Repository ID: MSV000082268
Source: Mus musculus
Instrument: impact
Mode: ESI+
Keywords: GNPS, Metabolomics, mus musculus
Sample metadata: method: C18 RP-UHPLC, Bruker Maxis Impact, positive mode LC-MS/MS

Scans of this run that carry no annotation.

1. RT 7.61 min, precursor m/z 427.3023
- Strong (25-100%): 311.2944 / 427.3049
- Weak (0-25%): 312.2954 / 355.2093 / 425.2849

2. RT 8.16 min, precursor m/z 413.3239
- Strong (25-100%): 413.3210
- Weak (0-25%): 410.4718

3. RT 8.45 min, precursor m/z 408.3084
- Strong (25-100%): 94.0261 / 164.1028 / 178.1195 / 206.1498 / 250.1763
- Weak (0-25%): 81.0184 / 95.0320 / 108.0418 / 113.0104 / 127.0244 / 136.0723 / 137.0777 / 150.0869 / 152.0670 / 192.1338 / 220.1672 / 221.1727 / 236.1622 / 248.1633 / 251.1819 / 266.1675

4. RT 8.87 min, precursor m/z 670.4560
- Strong (25-100%): 670.4560
- Weak (0-25%): 447.2971

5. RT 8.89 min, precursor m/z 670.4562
- Strong (25-100%): 670.4556
- Weak (0-25%): 99.0820

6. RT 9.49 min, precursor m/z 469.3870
- Strong (25-100%): 469.3871
- Weak (0-25%): 466.5379 / 467.5398

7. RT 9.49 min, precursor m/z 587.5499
- Strong (25-100%): 587.5496
